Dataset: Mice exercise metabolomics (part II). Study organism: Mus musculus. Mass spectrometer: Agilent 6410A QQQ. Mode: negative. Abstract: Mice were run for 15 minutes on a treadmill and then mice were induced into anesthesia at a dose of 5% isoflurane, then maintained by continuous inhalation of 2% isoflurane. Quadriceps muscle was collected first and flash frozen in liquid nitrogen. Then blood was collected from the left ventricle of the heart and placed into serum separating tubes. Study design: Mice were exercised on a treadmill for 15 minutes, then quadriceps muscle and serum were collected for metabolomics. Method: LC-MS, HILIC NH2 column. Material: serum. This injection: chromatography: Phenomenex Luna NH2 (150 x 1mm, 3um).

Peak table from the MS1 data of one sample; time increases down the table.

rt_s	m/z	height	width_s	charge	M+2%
857	345.090	6.5e2	11	-	-
859	136.891	1.2e3	17	-	-
859	289.911	1.2e3	53	-	-
859	417.074	7.6e2	17	-	-
859	176.896	7.1e2	26	-	-
860	176.899	6.7e2	8	-	-
860	174.833	6.7e2	13	-	-
861	270.900	8.7e2	24	-	-
861	488.280	6.9e2	34	-	-
861	193.059	6.9e2	13	-	-
861	341.034	6.7e2	14	-	-
863	339.036	1.2e3	76	-	-
863	195.907	7.6e2	43	-	-
864	161.844	1.4e3	76	-	-
864	214.918	1.3e3	9	-	-
864	330.927	9.6e2	11	-	-
865	255.826	7.8e2	12	-	-
866	635.357	1.0e3	53	-	-
866	285.104	8.5e2	5	-	-
866	880.021	8.0e2	49	-	-
866	274.884	7.7e2	14	-	-
867	159.847	1.4e3	35	-	-
867	314.906	1.0e3	45	-	-
868	341.029	6.7e2	5	-	-
868	517.271	6.5e2	13	-	-
869	136.894	1.3e3	42	-	-
869	250.981	1.2e3	15	-	-
869	172.836	9.7e2	19	-	-
870	136.936	1.6e3	7	-	-
870	212.929	1.0e3	7	-	-
871	292.893	2.2e3	84	-	-
871	170.834	1.2e3	25	-	-
871	255.823	1.0e3	11	-	-
871	311.909	7.4e2	6	-	-
872	327.017	9.2e2	14	-	-
872	313.909	7.2e2	25	-	-
873	163.842	7.8e2	58	-	-
874	489.278	1.2e3	27	-	-
874	257.926	7.5e2	36	-	-
875	173.959	1.1e3	31	-	-
